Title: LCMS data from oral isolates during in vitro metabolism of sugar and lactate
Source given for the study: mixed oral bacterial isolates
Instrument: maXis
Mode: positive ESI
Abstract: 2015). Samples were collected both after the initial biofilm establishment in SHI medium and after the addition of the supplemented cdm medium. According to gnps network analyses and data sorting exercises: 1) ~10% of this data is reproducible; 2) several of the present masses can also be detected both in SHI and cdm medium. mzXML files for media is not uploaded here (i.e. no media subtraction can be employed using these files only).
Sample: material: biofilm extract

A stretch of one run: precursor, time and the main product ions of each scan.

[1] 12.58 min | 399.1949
**TOP, > 50 %** 172.116
**HIGH, 15–50 %** 116.052; 173.120; 264.268; 399.194
**MID, 4–15 %** 113.103; 117.052; 174.110; 184.071; 250.255; 341.254; 357.987; 367.996; 378.788

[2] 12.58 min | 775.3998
**TOP, > 50 %** 172.115; 399.194; 494.566
**HIGH, 15–50 %** 116.054; 174.109; 184.076; 400.198; 401.191; 495.570; 772.586; 773.880
**MID, 4–15 %** 419.327; 445.277; 773.613

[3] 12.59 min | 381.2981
**TOP, > 50 %** 381.299
**MID, 4–15 %** 98.107; 118.051; 119.087; 127.108; 172.117; 175.122; 175.950; 214.248; 237.088; 245.119; 245.188; 339.191; 379.203

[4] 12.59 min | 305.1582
**TOP, > 50 %** 305.158
**MID, 4–15 %** 105.068; 204.095; 246.089
**LOW, ≤ 4 %** 107.077; 187.146; 205.096; 238.909; 286.140; 303.171

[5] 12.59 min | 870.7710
**TOP, > 50 %** 494.565; 495.567
**HIGH, 15–50 %** 172.115; 200.951; 226.949; 244.979; 495.329; 496.583
**MID, 4–15 %** 336.920; 493.298; 560.502; 776.596; 796.515; 836.680

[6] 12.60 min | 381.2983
**TOP, > 50 %** 381.298
**MID, 4–15 %** 109.101; 119.083; 127.115; 158.193; 243.291; 327.178; 341.195; 341.324; 343.235; 349.000; 379.207
**LOW, ≤ 4 %** 95.083; 213.169

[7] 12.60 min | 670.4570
**TOP, > 50 %** 670.455
**MID, 4–15 %** 110.023; 135.002; 174.114; 217.108; 293.035; 293.059; 379.916; 381.291; 383.462; 385.245; 661.957; 667.473; 668.486

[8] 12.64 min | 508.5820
**TOP, > 50 %** 508.580
**MID, 4–15 %** 217.958; 243.943; 256.298; 270.311; 270.980; 284.331; 372.835; 381.286; 423.342; 471.785; 489.287; 505.461; 506.458

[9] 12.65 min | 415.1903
**TOP, > 50 %** 415.188
**HIGH, 15–50 %** 116.053; 172.116
**LOW, ≤ 4 %** 108.080; 118.046; 173.121; 243.072; 300.140; 397.421; 413.399

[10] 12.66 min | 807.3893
**TOP, > 50 %** 172.115; 184.073; 415.189
**HIGH, 15–50 %** 116.052; 416.189; 447.355; 803.668; 804.666; 805.581
**MID, 4–15 %** 146.981; 174.119; 185.076; 417.185; 439.862

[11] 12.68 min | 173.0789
**TOP, > 50 %** 173.078
**HIGH, 15–50 %** 171.110
**MID, 4–15 %** 126.044; 135.103

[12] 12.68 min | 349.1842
**TOP, > 50 %** 349.181
**MID, 4–15 %** 149.130; 184.077; 187.149; 209.082; 271.240; 273.252; 280.891; 309.216; 329.265; 331.305; 346.839; 347.172; 347.247

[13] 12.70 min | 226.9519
**TOP, > 50 %** 113.961; 119.074; 120.079; 140.969; 142.976; 158.965; 163.957; 186.985; 197.115; 198.099; 198.119; 206.040; 212.141
**HIGH, 15–50 %** 205.005

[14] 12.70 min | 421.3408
**TOP, > 50 %** 421.340
**HIGH, 15–50 %** 172.117; 400.089
**MID, 4–15 %** 115.882; 124.987; 129.095; 240.066; 254.063; 254.248; 255.247; 299.995; 310.316; 318.004; 382.076

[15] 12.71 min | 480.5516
**TOP, > 50 %** 480.548
**HIGH, 15–50 %** 216.918
**MID, 4–15 %** 133.087; 169.119; 197.976; 203.063; 242.285; 270.990; 271.279; 283.259; 312.272; 442.131; 477.434; 478.334

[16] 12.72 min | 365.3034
**TOP, > 50 %** 365.303
**MID, 4–15 %** 105.037; 123.123; 145.096; 158.970; 159.119; 171.115; 184.074; 226.955; 264.257; 296.252; 319.263; 327.253; 349.404

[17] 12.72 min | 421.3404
**TOP, > 50 %** 421.336
**MID, 4–15 %** 116.054; 121.104; 158.967; 162.941; 166.990; 204.091; 239.163; 300.000; 310.309; 318.012; 382.072; 400.088; 402.076

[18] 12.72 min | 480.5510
**TOP, > 50 %** 480.549
**HIGH, 15–50 %** 439.132; 478.337
**MID, 4–15 %** 184.074; 230.122; 364.393; 365.303; 376.297; 435.282; 441.332; 463.345; 464.507; 477.340; 478.440

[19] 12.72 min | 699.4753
**TOP, > 50 %** 699.473
**HIGH, 15–50 %** 150.128; 226.951; 257.156; 339.285; 498.912; 697.389; 697.439
**MID, 4–15 %** 96.921; 172.116; 327.217; 430.923; 562.516; 637.364

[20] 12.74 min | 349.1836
**TOP, > 50 %** 349.182
**MID, 4–15 %** 119.087; 213.011; 235.100; 305.156; 307.326; 311.224; 327.210; 347.139; 347.217; 347.295
**LOW, ≤ 4 %** 219.998; 302.807

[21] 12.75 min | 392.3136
**TOP, > 50 %** 392.311
**HIGH, 15–50 %** 184.073; 264.280
**MID, 4–15 %** 95.085; 174.127; 185.074; 194.056; 310.326; 317.317; 319.309; 334.271; 351.256; 390.288; 390.319

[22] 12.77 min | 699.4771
**TOP, > 50 %** 699.476
**LOW, ≤ 4 %** 226.949; 261.132; 269.077; 309.902; 339.304; 363.415; 630.435; 652.054; 662.995; 684.734; 685.010; 696.481; 697.106

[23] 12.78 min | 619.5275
**TOP, > 50 %** 393.969; 540.005; 558.017; 619.523
**HIGH, 15–50 %** 267.934; 287.946; 289.939; 349.966; 352.942; 455.985; 475.997; 476.005; 477.986; 616.576

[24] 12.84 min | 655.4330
**TOP, > 50 %** 655.427
**HIGH, 15–50 %** 233.907; 246.976; 253.876; 285.950; 473.368; 509.324; 551.296; 590.275; 597.370; 632.422
**MID, 4–15 %** 364.895; 614.304; 652.074

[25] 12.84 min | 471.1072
**TOP, > 50 %** 471.101
**HIGH, 15–50 %** 116.057; 172.114; 197.126; 200.956; 287.039; 430.290; 468.536
**MID, 4–15 %** 208.079; 284.290; 359.861; 452.333; 453.337; 469.345

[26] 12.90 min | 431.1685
**TOP, > 50 %** 227.077; 431.165
**HIGH, 15–50 %** 172.115
**MID, 4–15 %** 116.053; 226.953; 228.078; 229.074; 245.087; 316.116

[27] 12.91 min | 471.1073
**TOP, > 50 %** 431.165; 471.102
**HIGH, 15–50 %** 172.117; 227.081; 432.164; 451.293; 468.463
**MID, 4–15 %** 129.987; 264.057; 397.163; 406.843; 450.471; 469.301; 469.335

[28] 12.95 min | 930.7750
**TOP, > 50 %** 522.595; 523.600
**MID, 4–15 %** 172.116; 517.078; 524.603

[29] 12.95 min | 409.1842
**TOP, > 50 %** 172.115
**HIGH, 15–50 %** 116.052; 184.073; 204.089; 264.266
**MID, 4–15 %** 92.053; 128.144; 173.118; 185.075; 202.944; 265.273; 369.281; 370.267; 398.848

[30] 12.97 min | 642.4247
**TOP, > 50 %** 642.422
**HIGH, 15–50 %** 200.204; 640.913
**MID, 4–15 %** 151.130; 174.085; 204.091; 216.919; 256.267; 310.937; 354.898; 506.897; 575.519; 599.415; 640.391

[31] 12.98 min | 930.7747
**TOP, > 50 %** 522.594
**HIGH, 15–50 %** 226.948; 495.568; 518.073; 523.599
**MID, 4–15 %** 146.986; 172.113; 338.971; 510.578; 517.079; 519.083; 520.087; 524.594; 835.665

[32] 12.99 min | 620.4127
**TOP, > 50 %** 620.407
**HIGH, 15–50 %** 323.255; 475.987; 477.988; 540.003
**MID, 4–15 %** 331.956; 478.987; 541.004; 558.019; 604.607; 616.558; 617.568; 618.482; 618.589

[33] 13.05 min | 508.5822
**TOP, > 50 %** 508.581
**HIGH, 15–50 %** 172.117; 173.118
**MID, 4–15 %** 116.053; 117.057; 174.114; 506.228; 506.457; 507.070
**LOW, ≤ 4 %** 118.050; 200.956; 466.317; 471.331; 506.071

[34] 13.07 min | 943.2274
**TOP, > 50 %** 172.116; 503.076
**HIGH, 15–50 %** 116.053; 471.103; 473.103; 504.078; 505.074
**MID, 4–15 %** 173.120; 472.109; 506.076; 507.069

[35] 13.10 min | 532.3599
**TOP, > 50 %** 532.357
**MID, 4–15 %** 137.114; 139.116; 150.128; 158.150; 254.133; 328.886; 332.175; 362.914; 404.907; 433.334; 515.474; 530.384; 530.486

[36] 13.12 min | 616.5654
**TOP, > 50 %** 616.564
**MID, 4–15 %** 128.957; 150.129; 158.967; 172.195; 184.077; 226.951; 247.183; 278.103; 310.303; 324.272; 421.088; 435.790; 614.453

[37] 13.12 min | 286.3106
**TOP, > 50 %** 286.308
**MID, 4–15 %** 131.081; 195.083; 216.920; 220.885; 239.148; 268.307; 270.103; 271.243; 284.126; 284.294; 284.331

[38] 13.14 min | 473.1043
**TOP, > 50 %** 172.115; 471.105; 473.106
**HIGH, 15–50 %** 116.052; 128.147; 135.007; 167.155; 174.111; 200.952; 271.233; 336.933
**MID, 4–15 %** 173.118; 454.457; 459.366

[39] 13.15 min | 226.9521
**TOP, > 50 %** 114.956; 116.970; 145.954; 158.098; 158.964; 170.124; 184.098; 184.201; 191.142; 208.162; 223.123; 225.141

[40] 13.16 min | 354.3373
**TOP, > 50 %** 354.337
**HIGH, 15–50 %** 313.296
**MID, 4–15 %** 138.132; 138.980; 170.117; 184.069; 226.957; 264.268; 311.137; 327.339; 331.254; 331.294; 349.300; 352.290

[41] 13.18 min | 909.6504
**TOP, > 50 %** 909.651
**HIGH, 15–50 %** 494.565
**MID, 4–15 %** 146.978; 217.106; 226.951; 243.946; 249.166; 488.899; 495.568; 506.086; 522.587; 540.884; 778.613; 836.679

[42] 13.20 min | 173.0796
**TOP, > 50 %** 173.078
**MID, 4–15 %** 98.956; 134.097; 159.095; 160.100; 171.097; 171.188

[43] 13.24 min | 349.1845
**TOP, > 50 %** 349.183
**MID, 4–15 %** 305.170
**LOW, ≤ 4 %** 131.085; 199.967; 318.130; 331.305; 343.843; 344.940; 347.124; 347.165; 347.213; 347.327

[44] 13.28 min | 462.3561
**TOP, > 50 %** 462.354
**MID, 4–15 %** 226.945; 291.156; 319.267; 415.779; 419.313; 460.804
**LOW, ≤ 4 %** 135.004; 158.965; 284.159; 339.293; 393.195; 445.351; 460.307

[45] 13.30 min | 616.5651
**TOP, > 50 %** 616.564
**MID, 4–15 %** 150.128; 239.804; 256.971; 310.312; 613.452; 614.560
**LOW, ≤ 4 %** 151.127; 217.100; 287.143; 333.289; 465.340; 471.235; 595.455

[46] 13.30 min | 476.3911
**TOP, > 50 %** 476.391
**HIGH, 15–50 %** 474.256
**MID, 4–15 %** 119.087; 135.004; 166.090; 270.967; 308.291; 310.310; 321.243; 437.262; 459.316; 466.830; 473.240; 474.104

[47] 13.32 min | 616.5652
**TOP, > 50 %** 616.564
**MID, 4–15 %** 150.127; 226.954; 488.011; 513.343; 560.501; 614.407
**LOW, ≤ 4 %** 133.100; 136.113; 164.139; 310.314; 412.851; 573.475; 614.570

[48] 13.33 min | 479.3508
**TOP, > 50 %** 477.332; 479.349
**HIGH, 15–50 %** 441.328
**MID, 4–15 %** 145.101; 150.053; 158.962; 162.939; 226.945; 226.969; 373.215; 438.276; 439.133; 440.146; 465.829

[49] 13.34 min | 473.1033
**TOP, > 50 %** 471.102; 471.249; 473.104
**HIGH, 15–50 %** 164.143; 172.114; 200.950; 226.959
**MID, 4–15 %** 116.053; 135.001; 161.105; 407.330; 451.809; 468.518; 471.323

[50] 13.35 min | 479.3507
**TOP, > 50 %** 477.331; 479.350
**HIGH, 15–50 %** 256.257; 257.268; 439.279; 476.404; 477.428
**MID, 4–15 %** 226.253; 236.154; 355.881; 434.349; 437.279; 440.286; 461.350

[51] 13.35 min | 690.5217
**TOP, > 50 %** 150.128; 690.520
**HIGH, 15–50 %** 151.130; 158.971; 217.109; 418.125; 420.890; 424.140; 619.534; 686.441; 687.443; 687.584; 687.653; 688.500

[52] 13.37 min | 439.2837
**TOP, > 50 %** 439.281
**HIGH, 15–50 %** 437.230
**MID, 4–15 %** 158.964; 189.142; 256.984; 261.161; 273.230; 281.189; 338.070; 360.197; 436.426; 437.304; 437.341; 437.383

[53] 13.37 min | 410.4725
**TOP, > 50 %** 410.471
**MID, 4–15 %** 116.055; 122.108; 153.125; 158.963; 184.074; 185.077; 227.116; 264.268; 299.223; 314.749; 349.353; 371.245; 398.835

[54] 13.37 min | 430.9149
**TOP, > 50 %** 226.951
**HIGH, 15–50 %** 128.145; 158.967; 167.994; 174.114; 227.954; 286.012; 413.304; 429.142
**MID, 4–15 %** 190.167; 205.085; 227.107; 260.946; 317.999

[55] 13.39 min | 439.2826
**TOP, > 50 %** 439.281
**HIGH, 15–50 %** 437.232
**MID, 4–15 %** 108.092; 135.117; 200.950; 226.169; 354.246; 369.897; 393.331; 420.023; 420.153; 421.346; 436.413; 437.345

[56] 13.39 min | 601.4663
**TOP, > 50 %** 601.465
**MID, 4–15 %** 149.135; 150.128; 236.061; 311.316; 599.477; 599.534
**LOW, ≤ 4 %** 182.891; 192.979; 226.951; 340.328; 555.482; 557.252; 598.552

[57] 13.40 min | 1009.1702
**TOP, > 50 %** 471.102; 473.102
**HIGH, 15–50 %** 128.144; 472.106; 475.095
**MID, 4–15 %** 172.114; 198.119; 288.029; 395.167; 411.893; 474.101; 535.042; 566.901; 977.683

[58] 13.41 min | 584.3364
**TOP, > 50 %** 282.277; 584.332
**HIGH, 15–50 %** 172.114; 283.280; 284.293; 300.287; 341.260; 455.187; 538.518; 582.409
**MID, 4–15 %** 150.130; 268.075; 363.238; 539.520

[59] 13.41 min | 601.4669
**TOP, > 50 %** 601.461
**MID, 4–15 %** 117.056; 123.088; 136.111; 137.128; 150.129; 294.945; 386.703; 408.048; 534.492; 593.034; 599.410; 599.486; 599.648

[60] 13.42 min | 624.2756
**TOP, > 50 %** 622.029
**MID, 4–15 %** 150.128; 269.932; 288.934; 331.959; 334.940; 351.962; 413.970; 415.976; 457.981; 477.986; 540.006; 558.011; 622.163

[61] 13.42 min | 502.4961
**TOP, > 50 %** 502.491
**HIGH, 15–50 %** 204.084; 213.171; 227.948; 437.245; 444.310; 459.318; 461.346; 463.353; 499.406; 500.513
**MID, 4–15 %** 226.958; 390.957; 463.280

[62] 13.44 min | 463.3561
**TOP, > 50 %** 463.354
**HIGH, 15–50 %** 461.336
**MID, 4–15 %** 107.962; 158.960; 216.921; 280.958; 293.184; 378.315; 393.213; 396.489; 416.193; 447.407; 460.382; 461.405

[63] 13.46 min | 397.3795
**TOP, > 50 %** 184.169; 212.201; 397.377
**HIGH, 15–50 %** 184.069; 185.172; 186.182; 196.166; 213.203; 214.212
**MID, 4–15 %** 88.073; 132.986; 154.166; 264.267; 395.214

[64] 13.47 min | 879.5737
**TOP, > 50 %** 451.280
**HIGH, 15–50 %** 217.104; 452.283; 879.575
**MID, 4–15 %** 107.985; 226.949; 451.342; 452.520; 453.295; 459.331; 471.114; 522.596; 742.546; 751.552

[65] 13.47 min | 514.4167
**TOP, > 50 %** 512.503; 514.418
**HIGH, 15–50 %** 226.955; 228.234; 256.264; 283.265; 284.265; 511.595; 512.417
**MID, 4–15 %** 218.092; 243.942; 475.322; 511.257; 512.337

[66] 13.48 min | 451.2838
**TOP, > 50 %** 451.281
**HIGH, 15–50 %** 449.336
**MID, 4–15 %** 107.126; 172.116; 173.036; 174.143; 282.279; 289.157; 303.154; 320.865; 406.320; 412.118; 413.138
**LOW, ≤ 4 %** 449.198

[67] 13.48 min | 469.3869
**TOP, > 50 %** 469.386
**HIGH, 15–50 %** 172.116; 466.532; 467.539
**MID, 4–15 %** 116.053; 161.070; 203.108; 255.178; 268.288; 455.272; 466.447; 467.304; 467.348; 467.505

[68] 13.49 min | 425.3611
**TOP, > 50 %** 425.362
**MID, 4–15 %** 116.057; 163.145; 172.111; 423.321
**LOW, ≤ 4 %** 133.098; 222.972; 242.093; 248.154; 287.005; 319.299; 383.009; 395.230; 423.390

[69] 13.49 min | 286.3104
**TOP, > 50 %** 286.310
**HIGH, 15–50 %** 284.292
**MID, 4–15 %** 109.102; 155.089; 177.115; 184.885; 217.109; 217.133; 259.123; 268.301; 269.299; 271.135; 284.129

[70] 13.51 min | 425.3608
**TOP, > 50 %** 425.358
**MID, 4–15 %** 125.128; 142.938; 158.964; 185.134; 218.919; 226.957; 242.840; 273.144; 310.840; 382.176; 401.973; 407.377; 423.755

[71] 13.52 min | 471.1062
**TOP, > 50 %** 471.106
**HIGH, 15–50 %** 116.052; 172.114; 469.384
**MID, 4–15 %** 196.874; 200.951; 236.096; 261.142; 336.941; 431.037; 431.339; 449.228; 469.276; 469.321

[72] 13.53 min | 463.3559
**TOP, > 50 %** 463.353
**HIGH, 15–50 %** 461.336
**MID, 4–15 %** 149.018; 167.085; 226.954; 262.868; 434.171
**LOW, ≤ 4 %** 178.065; 242.927; 290.190; 296.286; 298.321; 339.234; 460.305

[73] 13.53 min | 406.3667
**TOP, > 50 %** 406.363
**HIGH, 15–50 %** 184.073
**MID, 4–15 %** 263.252; 264.267; 265.267; 270.973; 293.736; 321.272; 322.243; 344.179; 349.784; 360.155; 404.328; 404.466

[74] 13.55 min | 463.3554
**TOP, > 50 %** 463.354
**MID, 4–15 %** 317.173; 461.337
**LOW, ≤ 4 %** 114.969; 208.028; 228.230; 285.217; 324.942; 326.893; 338.337; 418.108; 419.998; 425.227; 460.337

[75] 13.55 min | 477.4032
**TOP, > 50 %** 477.402
**HIGH, 15–50 %** 256.262
**MID, 4–15 %** 226.945; 228.228; 235.130; 238.260; 282.275; 283.278; 320.014; 429.341; 474.400; 475.102; 475.328; 475.381

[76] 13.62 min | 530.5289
**TOP, > 50 %** 465.297; 530.525
**HIGH, 15–50 %** 358.296; 461.344; 466.299; 528.550
**MID, 4–15 %** 150.129; 158.965; 265.963; 293.123; 362.350; 463.352; 472.360; 488.482

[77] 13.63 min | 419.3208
**TOP, > 50 %** 149.024; 419.327
**HIGH, 15–50 %** 150.027; 150.126; 293.172
**MID, 4–15 %** 127.150; 170.112; 173.097; 173.126; 209.132; 216.920; 226.945; 275.163; 417.306

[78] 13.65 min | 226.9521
**TOP, > 50 %** 90.977; 98.962; 99.970; 111.114; 133.013; 158.965; 161.968; 170.151; 184.207; 185.107; 209.097; 225.138

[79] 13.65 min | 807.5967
**TOP, > 50 %** 807.597
**HIGH, 15–50 %** 150.127; 244.165; 265.249; 360.250; 447.304; 494.567; 505.340; 525.340
**MID, 4–15 %** 177.124; 196.110; 442.291; 523.325; 524.324

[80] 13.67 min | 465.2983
**TOP, > 50 %** 463.354; 465.295
**MID, 4–15 %** 282.277; 293.191; 317.166; 317.215; 462.342; 463.312
**LOW, ≤ 4 %** 149.023; 150.031; 226.953; 437.233; 439.312; 462.390

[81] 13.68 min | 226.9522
**TOP, > 50 %** 99.968; 111.119; 116.964; 158.963; 182.162; 184.201; 213.105; 213.166; 225.149; 225.204
**HIGH, 15–50 %** 107.067; 111.082; 125.090

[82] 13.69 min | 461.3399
**TOP, > 50 %** 461.340
**HIGH, 15–50 %** 90.979; 135.003; 149.021; 162.130; 216.928; 226.953; 243.287; 293.174; 328.915; 386.163; 436.359; 458.379; 459.325

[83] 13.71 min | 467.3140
**TOP, > 50 %** 467.313
**HIGH, 15–50 %** 465.296
**MID, 4–15 %** 328.908; 464.355; 465.360; 465.424
**LOW, ≤ 4 %** 149.028; 172.113; 173.120; 200.147; 255.239; 319.196; 411.469; 427.308

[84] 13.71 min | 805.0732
**TOP, > 50 %** 117.092; 186.124; 244.164; 331.224; 447.293; 805.075
**HIGH, 15–50 %** 151.134; 157.123; 175.133; 273.185; 313.205; 360.746; 418.798; 505.334

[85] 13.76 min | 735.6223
**TOP, > 50 %** 184.073
**HIGH, 15–50 %** 150.126; 173.078; 180.129; 217.102; 244.073; 563.492; 591.554; 732.576; 733.468; 735.619
**MID, 4–15 %** 100.076; 151.135; 677.530

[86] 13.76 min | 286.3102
**TOP, > 50 %** 286.311
**HIGH, 15–50 %** 132.988; 195.125; 218.919; 241.088
**MID, 4–15 %** 202.870; 216.917; 226.217; 269.123; 284.305

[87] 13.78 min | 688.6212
**TOP, > 50 %** 619.527; 688.620
**HIGH, 15–50 %** 150.125; 151.129; 217.103; 328.084; 620.520; 685.433; 685.531; 686.439; 686.548; 686.606
**MID, 4–15 %** 211.113; 296.904

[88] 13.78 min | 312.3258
**TOP, > 50 %** 312.326
**HIGH, 15–50 %** 310.132
**MID, 4–15 %** 107.969; 175.029; 218.060; 241.085; 299.041; 310.193; 310.217; 310.316

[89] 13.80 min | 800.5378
**TOP, > 50 %** 800.535
**HIGH, 15–50 %** 136.114; 226.948; 244.167; 302.206; 389.258; 447.313; 621.416
**MID, 4–15 %** 150.128; 173.081; 186.124; 233.177; 302.703; 567.442

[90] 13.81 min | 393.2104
**TOP, > 50 %** 393.209
**MID, 4–15 %** 158.960; 167.987; 176.933; 217.077; 226.145; 226.951; 227.185; 240.915; 264.264; 354.976; 390.324; 391.203; 391.323

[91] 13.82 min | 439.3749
**TOP, > 50 %** 439.376
**MID, 4–15 %** 184.206; 217.100; 219.179; 226.953; 230.246; 370.356; 437.233
**LOW, ≤ 4 %** 123.119; 268.297; 371.153; 385.897; 421.346; 436.226
